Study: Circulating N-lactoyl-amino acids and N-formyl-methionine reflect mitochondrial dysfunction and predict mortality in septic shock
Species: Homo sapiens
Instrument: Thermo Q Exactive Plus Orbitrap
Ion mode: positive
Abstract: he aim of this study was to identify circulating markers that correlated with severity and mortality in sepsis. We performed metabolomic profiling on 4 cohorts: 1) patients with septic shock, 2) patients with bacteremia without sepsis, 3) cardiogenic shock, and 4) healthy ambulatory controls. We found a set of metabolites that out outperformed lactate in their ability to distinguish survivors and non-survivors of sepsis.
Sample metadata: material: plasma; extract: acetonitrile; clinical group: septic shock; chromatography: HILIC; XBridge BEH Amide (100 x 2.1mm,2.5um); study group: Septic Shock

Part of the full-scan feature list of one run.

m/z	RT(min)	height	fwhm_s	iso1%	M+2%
720.019	3.70	4.3e4	20	-	-
156.102	3.70	4.0e4	14	-	-
74.096	3.72	8.6e5	7	-	-
136.076	3.72	6.8e5	6	-	-
240.102	3.72	6.0e5	10	17	-
266.116	3.72	5.8e5	5	-	-
707.076	3.72	5.8e5	24	9	-
287.044	3.72	5.2e5	21	-	-
283.050	3.72	4.9e5	22	-	-
456.332	3.72	4.6e5	5	27	-
171.076	3.72	3.2e5	6	-	-
83.060	3.72	2.9e5	32	-	-
449.337	3.72	2.8e5	5	-	-
344.041	3.72	2.8e5	22	-	-
279.157	3.72	2.6e5	5	-	-
432.311	3.72	2.5e5	6	36	-
160.133	3.72	2.3e5	5	-	-
445.596	3.72	2.1e5	8	30	-
101.071	3.72	2.0e5	13	-	-
219.113	3.72	1.7e5	5	-	-
875.072	3.72	1.6e5	16	50	33
92.057	3.72	1.6e5	6	-	-
450.340	3.72	1.4e5	7	-	-
609.056	3.72	1.3e5	26	-	-
873.075	3.72	1.2e5	23	-	-
180.065	3.72	1.2e5	12	-	-
287.100	3.72	1.0e5	11	-	-
454.292	3.72	1.0e5	5	-	-
118.050	3.72	9.9e4	29	-	-
128.107	3.72	9.7e4	12	-	-
148.043	3.72	9.5e4	10	-	-
723.052	3.72	8.9e4	23	-	-
153.041	3.72	6.9e4	11	-	-
88.087	3.72	5.4e4	7	-	-
168.077	3.72	5.3e4	14	-	-
450.321	3.72	5.3e4	5	-	-
500.053	3.72	5.2e4	20	-	-
383.331	3.72	5.1e4	7	-	-
548.066	3.72	5.0e4	11	-	-
167.107	3.72	4.7e4	12	-	-
113.046	3.72	4.3e4	14	-	-
711.569	3.72	4.0e4	10	-	-
177.044	3.74	9.6e5	22	-	-
118.123	3.74	6.0e5	34	-	-
127.050	3.74	3.9e5	12	11	-
302.123	3.74	2.3e5	5	-	-
159.076	3.74	1.9e5	13	-	-
124.039	3.74	1.6e5	21	-	-
232.043	3.74	1.5e5	24	-	-
404.101	3.74	1.1e5	6	-	-
108.081	3.74	1.0e5	7	-	-
100.039	3.74	9.6e4	24	-	-
105.034	3.74	9.0e4	13	-	-
88.064	3.74	9.0e4	24	-	-
154.050	3.74	8.1e4	10	-	-
234.040	3.74	7.6e4	22	-	-
140.046	3.74	7.2e4	10	-	-
71.037	3.74	5.5e4	21	-	-
184.097	3.74	5.4e4	10	-	-
196.067	3.74	5.3e4	21	-	-
173.092	3.74	4.4e4	8	-	-
140.034	3.74	4.0e4	5	-	-
144.066	3.76	5.3e5	17	-	-
114.055	3.76	5.1e5	13	6	-
174.076	3.76	4.8e5	5	-	-
188.128	3.76	3.9e5	5	-	-
259.050	3.76	3.4e5	4	-	-
536.133	3.76	2.7e5	5	25	-
203.049	3.76	2.6e5	4	-	-
76.039	3.76	2.5e5	13	-	-
190.107	3.76	2.4e5	6	-	-
157.061	3.76	2.4e5	6	-	-
160.097	3.76	2.2e5	5	-	-
146.081	3.76	1.9e5	7	-	-
156.113	3.76	1.8e5	4	-	-
141.066	3.76	1.8e5	15	-	-
126.022	3.76	1.3e5	10	-	-
98.060	3.76	1.3e5	23	-	-
90.055	3.76	1.0e5	13	-	-
138.055	3.76	9.6e4	18	-	-
168.033	3.76	9.3e4	7	-	-
205.064	3.76	8.3e4	8	-	-
154.061	3.76	7.4e4	17	-	-
370.064	3.76	7.0e4	13	-	-
93.065	3.76	6.7e4	13	-	-
131.082	3.76	6.2e4	14	-	-
145.061	3.76	6.0e4	11	-	-
113.071	3.76	5.9e4	26	-	-
155.056	3.76	5.9e4	6	-	-
97.065	3.76	5.4e4	16	-	-
279.232	3.76	5.0e4	8	-	-
154.086	3.76	4.2e4	19	-	-
142.098	3.78	1.1e6	7	-	-
170.118	3.78	1.0e6	5	-	-
169.061	3.78	7.5e5	8	9	-
204.123	3.78	6.5e5	5	-	-
271.092	3.78	6.3e5	8	-	-
175.071	3.78	5.4e5	7	-	-
466.316	3.78	5.1e5	7	29	-
174.113	3.78	4.5e5	6	-	-
488.148	3.78	3.9e5	5	-	-
113.060	3.78	3.7e5	4	-	-
86.060	3.78	3.7e5	6	-	-
102.055	3.78	3.0e5	14	-	-
236.095	3.78	2.5e5	5	-	-
430.295	3.78	2.4e5	7	29	-
448.306	3.78	2.3e5	6	-	-
142.123	3.78	2.2e5	5	-	-
170.970	3.78	2.1e5	6	-	-
85.028	3.78	2.1e5	6	-	-
154.097	3.78	2.0e5	8	-	-
182.081	3.78	1.7e5	27	-	-
256.224	3.78	1.4e5	7	-	-
149.081	3.78	1.4e5	6	-	-
454.316	3.78	1.4e5	7	-	-
95.060	3.78	1.1e5	8	-	-
187.097	3.78	1.0e5	8	-	-
312.116	3.78	1.0e5	6	-	-
544.312	3.78	9.7e4	8	-	-
186.076	3.78	9.7e4	7	-	-
263.627	3.78	9.3e4	8	-	-
125.096	3.78	8.0e4	5	-	-
217.107	3.78	7.3e4	10	-	-
135.080	3.78	6.7e4	17	-	-
126.055	3.78	6.5e4	10	-	-
289.060	3.78	6.3e4	12	-	-
102.066	3.78	6.0e4	7	-	-
388.074	3.78	6.0e4	8	-	-
101.060	3.78	5.3e4	17	-	-
101.035	3.78	4.0e4	23	-	-
121.028	3.80	1.0e6	5	-	-
522.154	3.80	8.1e5	7	20	-
182.048	3.80	4.1e5	5	-	-
196.061	3.80	4.0e5	6	-	-
357.075	3.80	3.6e5	5	-	-
254.220	3.80	3.3e5	7	-	-
268.118	3.80	2.1e5	5	-	-
269.059	3.80	2.0e5	7	-	-
189.069	3.80	1.6e5	6	-	-
483.343	3.80	1.5e5	6	-	-
301.118	3.80	1.5e5	12	-	-
412.284	3.80	7.8e4	5	-	-
181.043	3.80	7.1e4	5	-	-
207.013	3.80	5.2e4	5	-	-
122.081	3.82	6.3e5	32	-	-
244.065	3.82	3.2e5	5	-	-
393.223	3.82	9.2e4	8	-	-
595.274	3.82	8.5e4	8	-	-
89.035	3.82	7.5e4	8	-	-
156.077	3.84	5.2e5	8	-	-
100.112	3.84	4.5e5	7	-	-
180.102	3.84	2.3e5	11	-	-
299.139	3.84	2.3e5	9	-	-
530.159	3.84	2.1e5	7	-	-
144.982	3.84	1.8e5	15	-	-
98.071	3.84	1.2e5	33	-	-
146.980	3.84	8.2e4	28	-	-
146.118	3.86	1.0e6	6	10	-
269.138	3.86	1.0e6	5	-	-
538.149	3.86	4.4e5	7	-	-
162.055	3.86	4.4e5	5	-	-
137.046	3.86	3.3e5	7	-	-
100.022	3.86	2.6e5	5	-	-
148.023	3.86	2.4e5	5	-	-
264.054	3.86	2.2e5	6	-	-
298.115	3.86	2.1e5	5	-	-
337.142	3.86	1.8e5	13	-	-
546.154	3.86	1.7e5	6	-	-
266.139	3.86	1.5e5	6	-	-
593.259	3.86	1.5e5	5	-	-
166.073	3.86	1.4e5	6	-	-
302.196	3.86	1.3e5	16	-	-
231.134	3.86	1.2e5	4	-	-
123.055	3.86	7.5e4	27	-	-
97.040	3.86	6.3e4	30	-	-
257.226	3.88	5.9e5	5	-	-
173.103	3.88	4.8e5	7	-	-
80.050	3.88	4.0e5	54	-	-
530.104	3.88	3.5e5	4	-	-
524.240	3.88	3.3e5	6	-	-
170.909	3.88	3.1e5	9	-	-
173.371	3.88	2.9e5	9	-	-
440.214	3.88	2.8e5	5	-	-
262.624	3.88	2.4e5	8	56	-
346.064	3.88	2.4e5	7	-	-
117.070	3.88	2.0e5	8	-	-
138.906	3.88	6.1e4	12	-	-
118.065	3.90	9.8e5	8	-	-
430.316	3.90	4.6e5	5	16	-
81.070	3.90	3.9e5	6	-	-
82.945	3.90	3.6e5	13	-	-
110.096	3.90	3.4e5	7	-	-
285.192	3.90	2.7e5	7	-	-
96.922	3.90	2.3e5	12	-	-
71.049	3.90	2.2e5	6	-	-
112.112	3.90	2.2e5	9	-	-
447.178	3.90	1.9e5	6	-	-
126.128	3.90	1.9e5	7	-	-
347.988	3.90	1.4e5	7	-	-
484.211	3.90	1.3e5	6	-	-
